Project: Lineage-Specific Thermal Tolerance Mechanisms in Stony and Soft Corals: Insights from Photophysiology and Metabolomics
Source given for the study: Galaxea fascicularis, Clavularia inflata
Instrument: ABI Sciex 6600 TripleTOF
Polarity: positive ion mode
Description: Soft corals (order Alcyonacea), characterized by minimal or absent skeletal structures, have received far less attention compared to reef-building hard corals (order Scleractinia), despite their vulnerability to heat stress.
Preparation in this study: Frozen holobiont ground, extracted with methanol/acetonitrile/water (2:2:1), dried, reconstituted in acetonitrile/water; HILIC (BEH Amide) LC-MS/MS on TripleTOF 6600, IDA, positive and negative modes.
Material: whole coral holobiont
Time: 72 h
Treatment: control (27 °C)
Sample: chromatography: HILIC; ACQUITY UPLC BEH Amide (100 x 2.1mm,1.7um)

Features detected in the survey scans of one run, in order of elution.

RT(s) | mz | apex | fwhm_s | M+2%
22 | 149.931 | 2.2e6 | 3 | -
22 | 729.262 | 1.9e6 | 3 | -
22 | 545.236 | 1.9e6 | 3 | -
23 | 928.319 | 1.3e7 | 3 | 15
23 | 933.335 | 1.1e7 | 5 | 12
23 | 914.304 | 1.1e7 | 3 | -
23 | 1028.373 | 6.3e6 | 4 | 20
23 | 1042.388 | 5.7e6 | 3 | -
23 | 663.257 | 5.5e6 | 4 | -
23 | 1014.357 | 5.3e6 | 4 | -
23 | 896.332 | 5.2e6 | 3 | -
23 | 1000.340 | 4.9e6 | 3 | -
23 | 674.240 | 4.3e6 | 4 | -
23 | 622.238 | 4.2e6 | 3 | -
23 | 1044.368 | 3.7e6 | 3 | -
23 | 422.156 | 3.2e6 | 4 | -
23 | 572.162 | 2.2e6 | 3 | -
23 | 75.473 | 2.1e6 | 3 | -
23 | 495.208 | 1.2e6 | 3 | -
23 | 889.309 | 1.5e7 | 5 | 16
23 | 439.182 | 1.4e7 | 5 | -
23 | 564.230 | 1.4e7 | 5 | -
23 | 875.293 | 1.1e7 | 4 | -
23 | 757.267 | 9.6e6 | 3 | -
23 | 919.317 | 9.2e6 | 5 | 17
23 | 640.186 | 7.5e6 | 3 | -
23 | 618.204 | 5.8e6 | 4 | -
23 | 569.185 | 4.8e6 | 5 | -
23 | 585.159 | 4.6e6 | 5 | -
23 | 506.177 | 4.5e6 | 3 | -
23 | 492.161 | 4.2e6 | 5 | -
23 | 629.184 | 3.4e6 | 3 | -
23 | 656.161 | 2.4e6 | 3 | -
23 | 843.304 | 2.3e6 | 6 | -
23 | 483.179 | 2.2e6 | 6 | -
23 | 609.256 | 1.5e6 | 4 | -
23 | 879.299 | 1.3e6 | 3 | -
23 | 359.135 | 1.1e6 | 3 | -
24 | 668.216 | 1.2e7 | 3 | -
24 | 554.150 | 1.2e7 | 3 | -
24 | 499.123 | 1.1e7 | 5 | -
24 | 616.225 | 7.9e6 | 3 | -
24 | 532.168 | 6.0e6 | 3 | -
24 | 563.203 | 5.9e6 | 4 | -
24 | 525.190 | 5.8e6 | 5 | -
24 | 542.199 | 5.7e6 | 5 | -
24 | 570.124 | 5.6e6 | 3 | -
24 | 479.166 | 4.9e6 | 3 | -
24 | 610.199 | 4.5e6 | 3 | -
24 | 225.112 | 4.5e6 | 3 | -
24 | 677.279 | 3.8e6 | 8 | -
24 | 559.166 | 3.7e6 | 3 | -
24 | 606.241 | 3.6e6 | 3 | -
24 | 71.916 | 3.6e6 | 3 | -
24 | 760.270 | 3.4e6 | 6 | -
24 | 704.291 | 3.4e6 | 2 | -
24 | 515.139 | 3.3e6 | 3 | -
24 | 425.167 | 3.3e6 | 3 | -
24 | 657.224 | 3.3e6 | 3 | -
24 | 654.210 | 3.2e6 | 3 | -
24 | 707.240 | 3.1e6 | 4 | -
24 | 720.272 | 3.1e6 | 6 | -
24 | 735.246 | 3.0e6 | 3 | -
24 | 407.120 | 2.9e6 | 5 | -
24 | 624.215 | 2.6e6 | 3 | -
24 | 701.252 | 2.6e6 | 5 | -
24 | 576.206 | 2.1e6 | 3 | -
24 | 467.177 | 2.0e6 | 4 | -
24 | 511.205 | 1.9e6 | 5 | -
24 | 497.188 | 1.8e6 | 5 | -
25 | 483.149 | 1.3e7 | 4 | -
25 | 524.162 | 9.3e6 | 3 | -
25 | 528.183 | 9.2e6 | 4 | -
25 | 665.242 | 8.1e6 | 3 | -
25 | 571.188 | 7.9e6 | 3 | -
25 | 481.193 | 7.6e6 | 4 | -
25 | 657.350 | 7.5e6 | 5 | -
25 | 522.139 | 5.5e6 | 3 | -
25 | 557.173 | 5.2e6 | 3 | -
25 | 649.211 | 5.1e6 | 4 | -
25 | 746.253 | 4.9e6 | 5 | -
25 | 516.173 | 4.8e6 | 5 | -
25 | 536.151 | 4.4e6 | 3 | -
25 | 602.210 | 3.9e6 | 3 | -
25 | 527.287 | 3.8e6 | 5 | -
25 | 709.267 | 3.7e6 | 3 | -
25 | 483.209 | 3.6e6 | 6 | -
25 | 732.236 | 3.4e6 | 5 | -
25 | 787.279 | 3.3e6 | 4 | -
25 | 723.360 | 3.1e6 | 8 | -
25 | 574.214 | 3.0e6 | 3 | -
25 | 369.067 | 2.8e6 | 5 | -
25 | 460.112 | 2.6e6 | 4 | -
25 | 514.166 | 2.5e6 | 5 | -
25 | 801.295 | 2.5e6 | 5 | -
25 | 718.220 | 2.4e6 | 3 | -
25 | 453.162 | 2.4e6 | 5 | -
25 | 378.129 | 2.2e6 | 3 | -
25 | 282.072 | 2.2e6 | 3 | -
25 | 736.232 | 1.6e6 | 4 | -
25 | 740.238 | 1.4e6 | 5 | -
25 | 543.170 | 1.6e7 | 3 | -
25 | 395.109 | 1.4e7 | 3 | -
25 | 607.224 | 1.3e7 | 5 | -
25 | 532.302 | 1.1e7 | 3 | -
25 | 540.194 | 1.0e7 | 3 | -
25 | 491.177 | 9.9e6 | 3 | -
25 | 621.208 | 8.8e6 | 5 | -
25 | 632.184 | 8.5e6 | 3 | -
25 | 604.225 | 8.4e6 | 3 | -
25 | 488.276 | 8.2e6 | 2 | -
25 | 621.252 | 7.6e6 | 3 | -
25 | 654.262 | 7.6e6 | 3 | -
25 | 559.143 | 7.0e6 | 3 | -
25 | 399.151 | 6.4e6 | 3 | -
25 | 477.198 | 5.3e6 | 5 | -
25 | 650.193 | 5.0e6 | 3 | -
25 | 605.207 | 3.6e6 | 6 | -
25 | 73.801 | 3.6e6 | 3 | -
25 | 739.355 | 3.0e6 | 5 | -
25 | 319.092 | 2.9e6 | 3 | -
25 | 457.270 | 2.8e6 | 8 | -
25 | 477.162 | 2.5e6 | 4 | -
25 | 704.243 | 2.4e6 | 5 | -
25 | 385.041 | 2.1e6 | 5 | -
25 | 578.210 | 1.3e6 | 4 | -
25 | 749.264 | 1.3e6 | 7 | -
26 | 676.246 | 1.2e7 | 5 | -
26 | 367.125 | 1.1e7 | 2 | -
26 | 496.156 | 7.4e6 | 4 | -
26 | 356.145 | 7.1e6 | 3 | -
26 | 543.229 | 5.8e6 | 3 | -
26 | 1026.394 | 5.8e6 | 3 | -
26 | 584.221 | 4.9e6 | 4 | -
26 | 857.321 | 3.8e6 | 7 | -
26 | 86.476 | 2.5e6 | 5 | -
26 | 508.201 | 2.4e6 | 3 | -
26 | 473.264 | 2.1e6 | 4 | -
26 | 844.306 | 1.4e6 | 5 | -
26 | 555.289 | 1.4e6 | 3 | -
26 | 658.235 | 1.2e6 | 5 | -
27 | 454.157 | 1.5e7 | 3 | -
27 | 494.177 | 1.1e7 | 3 | -
27 | 648.214 | 5.8e6 | 3 | -
27 | 529.214 | 5.7e6 | 3 | -
27 | 506.225 | 5.6e6 | 3 | -
27 | 583.222 | 5.2e6 | 3 | -
27 | 480.161 | 4.7e6 | 3 | -
27 | 527.154 | 3.7e6 | 3 | -
27 | 449.166 | 2.2e6 | 3 | -
27 | 513.160 | 1.3e6 | 3 | -
27 | 382.124 | 1.4e7 | 4 | -
27 | 493.157 | 1.0e7 | 5 | -
27 | 580.302 | 8.2e6 | 3 | -
27 | 475.182 | 7.8e6 | 3 | -
27 | 468.161 | 7.7e6 | 3 | -
27 | 482.177 | 6.9e6 | 4 | -
27 | 589.215 | 6.3e6 | 2 | -
27 | 1015.377 | 3.3e6 | 3 | -
27 | 560.199 | 2.9e6 | 4 | -
27 | 744.274 | 2.6e6 | 6 | -
27 | 698.228 | 2.6e6 | 4 | -
27 | 496.281 | 2.4e6 | 6 | -
27 | 730.259 | 2.3e6 | 7 | -
27 | 436.135 | 1.6e6 | 3 | -
28 | 615.339 | 7.7e6 | 3 | -
28 | 394.161 | 5.6e6 | 3 | -
28 | 1086.416 | 4.8e6 | 3 | -
28 | 1072.399 | 4.7e6 | 3 | -
28 | 748.266 | 4.6e6 | 4 | -
28 | 86.256 | 3.6e6 | 3 | -
28 | 571.313 | 3.5e6 | 3 | -
28 | 810.297 | 3.0e6 | 7 | -
28 | 598.311 | 2.8e6 | 5 | -
28 | 538.291 | 2.3e6 | 3 | -
28 | 450.151 | 2.2e6 | 3 | -
29 | 876.314 | 1.4e7 | 2 | -
29 | 721.304 | 9.5e6 | 4 | -
29 | 712.243 | 9.0e6 | 3 | -
29 | 544.177 | 8.3e6 | 3 | -
29 | 728.217 | 6.6e6 | 3 | -
29 | 458.176 | 6.6e6 | 2 | -
29 | 78.588 | 5.2e6 | 3 | -
29 | 798.279 | 4.9e6 | 2 | -
29 | 831.304 | 3.5e6 | 3 | -
29 | 536.276 | 3.2e6 | 5 | -
29 | 664.244 | 2.7e6 | 5 | -
29 | 457.193 | 1.4e7 | 2 | -
29 | 751.267 | 1.2e7 | 3 | -
29 | 426.151 | 9.5e6 | 3 | -
29 | 706.256 | 3.1e6 | 4 | -
29 | 455.254 | 1.8e6 | 5 | -
31 | 432.140 | 1.2e7 | 3 | -
31 | 660.251 | 1.2e7 | 3 | -
31 | 490.182 | 1.2e7 | 2 | -
31 | 820.324 | 1.1e7 | 3 | -
31 | 605.245 | 1.0e7 | 2 | -
31 | 372.119 | 7.7e6 | 3 | -
31 | 591.230 | 4.9e6 | 3 | -
31 | 447.197 | 1.6e7 | 2 | -
31 | 671.353 | 1.5e7 | 2 | -
31 | 592.189 | 1.4e7 | 3 | -
31 | 464.166 | 1.3e7 | 3 | -
31 | 781.311 | 1.1e7 | 3 | -
31 | 729.359 | 1.1e7 | 2 | -
31 | 767.295 | 1.1e7 | 4 | -
31 | 501.295 | 1.0e7 | 4 | -
31 | 358.103 | 9.0e6 | 4 | -
31 | 571.202 | 7.7e6 | 7 | -
31 | 430.125 | 7.7e6 | 5 | -
31 | 544.222 | 7.4e6 | 3 | -
31 | 535.280 | 5.2e6 | 3 | -
31 | 444.140 | 5.1e6 | 5 | -
31 | 619.326 | 4.6e6 | 3 | -
31 | 653.262 | 4.5e6 | 4 | -
31 | 536.206 | 3.9e6 | 6 | -
31 | 677.452 | 3.8e6 | 2 | -
31 | 448.135 | 3.1e6 | 3 | -
31 | 621.240 | 2.1e6 | 4 | -
32 | 604.311 | 1.4e7 | 3 | -
32 | 299.201 | 1.2e7 | 5 | -
32 | 709.294 | 1.1e7 | 8 | -
32 | 203.179 | 1.0e7 | 10 | -
32 | 674.365 | 8.4e6 | 5 | -
32 | 466.182 | 7.0e6 | 5 | -
32 | 579.306 | 6.9e6 | 14 | -
32 | 586.224 | 6.7e6 | 4 | -
32 | 481.201 | 6.5e6 | 3 | -
33 | 217.061 | 1.5e7 | 2 | -
33 | 295.092 | 1.5e7 | 3 | -
33 | 166.013 | 1.5e7 | 3 | -
33 | 263.066 | 1.5e7 | 3 | -
33 | 219.076 | 1.0e7 | 2 | -
33 | 173.035 | 1.0e7 | 3 | -
33 | 572.208 | 9.1e6 | 6 | -
33 | 312.127 | 8.5e6 | 3 | -
33 | 467.142 | 7.8e6 | 3 | -
33 | 310.092 | 7.4e6 | 3 | -
33 | 282.097 | 7.3e6 | 5 | -
33 | 217.024 | 7.1e6 | 7 | -
33 | 330.108 | 6.4e6 | 6 | -
33 | 759.369 | 1.2e7 | 3 | -
33 | 505.291 | 1.2e7 | 4 | -
33 | 527.206 | 1.0e7 | 10 | -
33 | 239.103 | 7.4e6 | 4 | -
33 | 170.045 | 7.1e6 | 7 | -
33 | 626.255 | 6.4e6 | 3 | -
33 | 567.193 | 5.9e6 | 3 | -
33 | 544.290 | 5.8e6 | 3 | -
34 | 483.198 | 1.6e7 | 3 | -
34 | 485.176 | 1.5e7 | 7 | -
34 | 410.233 | 1.3e7 | 5 | -
34 | 510.247 | 1.2e7 | 4 | -
34 | 536.226 | 1.1e7 | 3 | -
34 | 428.243 | 9.7e6 | 5 | -
34 | 198.076 | 9.5e6 | 7 | -
34 | 393.177 | 9.1e6 | 3 | -
34 | 225.164 | 8.5e6 | 5 | -
34 | 628.271 | 6.5e6 | 3 | -
34 | 280.263 | 6.3e6 | 6 | -
34 | 685.333 | 5.3e6 | 3 | -
34 | 597.316 | 5.0e6 | 3 | -
34 | 553.291 | 4.4e6 | 4 | -
34 | 639.251 | 4.4e6 | 3 | -
34 | 253.195 | 3.8e6 | 11 | -
35 | 514.291 | 1.4e7 | 2 | -
35 | 279.174 | 1.3e7 | 3 | -
35 | 447.197 | 1.3e7 | 3 | -
35 | 199.060 | 1.3e7 | 3 | -
35 | 251.179 | 1.2e7 | 3 | -
35 | 386.305 | 1.1e7 | 3 | -
35 | 479.181 | 7.9e6 | 4 | -
35 | 482.177 | 7.7e6 | 3 | -
35 | 159.117 | 7.7e6 | 8 | -
35 | 581.399 | 7.1e6 | 3 | -
35 | 468.162 | 6.7e6 | 5 | -
35 | 183.117 | 6.6e6 | 5 | -
35 | 517.291 | 6.3e6 | 5 | -
35 | 105.070 | 6.3e6 | 9 | -
35 | 169.101 | 5.8e6 | 8 | -
35 | 157.101 | 5.1e6 | 3 | -
35 | 332.222 | 4.7e6 | 3 | -
35 | 143.082 | 1.4e7 | 4 | -
35 | 154.050 | 1.4e7 | 3 | -
35 | 194.045 | 1.3e7 | 8 | -
35 | 281.113 | 1.2e7 | 3 | -
35 | 152.034 | 1.1e7 | 5 | -
35 | 273.097 | 1.0e7 | 3 | -
35 | 198.040 | 8.2e6 | 4 | -
35 | 244.081 | 7.4e6 | 7 | -
35 | 326.122 | 7.3e6 | 4 | -
35 | 86.024 | 7.0e6 | 4 | -
35 | 216.087 | 6.8e6 | 3 | -
35 | 114.055 | 6.7e6 | 7 | -
35 | 528.218 | 5.8e6 | 3 | -
35 | 230.102 | 3.8e6 | 3 | -
36 | 242.102 | 1.3e7 | 4 | -
36 | 448.171 | 1.3e7 | 3 | -
36 | 612.240 | 8.0e6 | 9 | -
36 | 269.226 | 7.1e6 | 5 | -
36 | 119.086 | 6.7e6 | 7 | -
36 | 619.226 | 5.7e6 | 8 | -
36 | 406.161 | 4.8e6 | 6 | -
36 | 451.190 | 4.4e6 | 5 | -
36 | 524.188 | 4.1e6 | 6 | -
36 | 283.206 | 3.9e6 | 3 | -
37 | 228.086 | 1.6e7 | 4 | -
37 | 598.224 | 1.4e7 | 4 | -
37 | 765.282 | 1.3e7 | 3 | -
37 | 649.235 | 1.1e7 | 4 | -
37 | 644.230 | 1.0e7 | 3 | -
37 | 464.203 | 9.8e6 | 4 | -
37 | 478.218 | 9.3e6 | 3 | -
37 | 431.148 | 5.9e6 | 3 | -
37 | 117.066 | 5.0e6 | 3 | -
37 | 262.216 | 5.0e6 | 4 | -
37 | 553.216 | 3.9e6 | 4 | -
37 | 460.229 | 1.6e7 | 2 | -
37 | 251.066 | 1.5e7 | 4 | -
37 | 379.150 | 1.4e7 | 2 | -
37 | 387.180 | 1.4e7 | 3 | -
37 | 266.102 | 1.1e7 | 3 | -
37 | 525.221 | 1.1e7 | 10 | -
37 | 434.156 | 1.0e7 | 3 | -
37 | 396.139 | 8.9e6 | 5 | -
37 | 249.087 | 8.6e6 | 5 | -
37 | 451.342 | 8.4e6 | 4 | -
37 | 321.108 | 7.4e6 | 5 | -
37 | 635.219 | 6.3e6 | 5 | -
37 | 549.250 | 6.0e6 | 3 | -
37 | 264.087 | 5.5e6 | 6 | -
38 | 494.177 | 1.6e7 | 4 | -
38 | 628.234 | 1.3e7 | 4 | -
38 | 263.066 | 1.2e7 | 4 | -
38 | 642.248 | 8.6e6 | 9 | -
38 | 201.029 | 7.1e6 | 3 | -
38 | 567.230 | 6.7e6 | 5 | -
38 | 171.019 | 6.0e6 | 8 | -
39 | 295.092 | 1.6e7 | 4 | -
39 | 217.123 | 1.4e7 | 3 | -
39 | 423.327 | 1.4e7 | 3 | -
39 | 342.118 | 1.4e7 | 3 | -
39 | 219.040 | 1.3e7 | 5 | -
39 | 321.242 | 1.2e7 | 2 | -
39 | 388.172 | 1.2e7 | 3 | -
39 | 350.134 | 1.2e7 | 2 | -
39 | 231.040 | 1.2e7 | 3 | -
39 | 475.342 | 1.1e7 | 3 | -
39 | 291.061 | 1.1e7 | 5 | -
39 | 285.108 | 1.1e7 | 3 | -
39 | 494.384 | 1.1e7 | 2 | -
39 | 235.071 | 1.1e7 | 3 | -
39 | 538.374 | 1.1e7 | 3 | -
39 | 203.045 | 1.0e7 | 3 | -
39 | 375.290 | 1.0e7 | 3 | -
39 | 293.077 | 1.0e7 | 3 | -
39 | 266.114 | 9.9e6 | 3 | -
39 | 364.150 | 9.8e6 | 9 | -
39 | 362.269 | 9.8e6 | 3 | -
39 | 175.050 | 9.6e6 | 9 | -
39 | 419.166 | 8.7e6 | 4 | -
39 | 539.235 | 8.5e6 | 7 | -
39 | 403.369 | 8.4e6 | 2 | -
39 | 261.087 | 8.1e6 | 5 | -
39 | 205.061 | 8.0e6 | 3 | -
39 | 572.437 | 7.7e6 | 2 | -
39 | 201.164 | 7.1e6 | 9 | -
39 | 387.140 | 7.1e6 | 3 | -
39 | 512.188 | 6.7e6 | 3 | -
39 | 404.166 | 6.4e6 | 3 | -
39 | 205.122 | 6.4e6 | 4 | -
39 | 303.232 | 4.6e6 | 7 | -
39 | 122.024 | 4.5e6 | 7 | -
39 | 118.065 | 3.6e6 | 8 | -
39 | 302.135 | 1.6e7 | 3 | -
39 | 358.161 | 1.5e7 | 2 | -
39 | 522.374 | 1.5e7 | 3 | -
39 | 155.010 | 1.4e7 | 2 | -
39 | 500.361 | 1.3e7 | 2 | -
39 | 505.341 | 1.2e7 | 3 | -
39 | 393.276 | 1.2e7 | 3 | -
39 | 276.108 | 1.2e7 | 5 | -
39 | 762.558 | 1.1e7 | 3 | -
39 | 126.055 | 1.0e7 | 4 | -
39 | 544.388 | 1.0e7 | 3 | -
39 | 333.166 | 9.8e6 | 3 | -
39 | 719.535 | 9.5e6 | 3 | -
39 | 424.316 | 9.2e6 | 5 | -
39 | 285.221 | 7.2e6 | 5 | -
39 | 379.260 | 6.8e6 | 3 | -
39 | 91.054 | 6.4e6 | 6 | -
39 | 171.117 | 6.2e6 | 8 | -
39 | 257.190 | 6.1e6 | 3 | -
39 | 806.583 | 6.1e6 | 3 | -
39 | 405.277 | 6.0e6 | 2 | -
39 | 590.427 | 6.0e6 | 4 | -
39 | 239.103 | 5.9e6 | 3 | -
39 | 259.206 | 5.7e6 | 3 | -
39 | 167.045 | 5.5e6 | 4 | -
39 | 280.227 | 5.3e6 | 5 | -
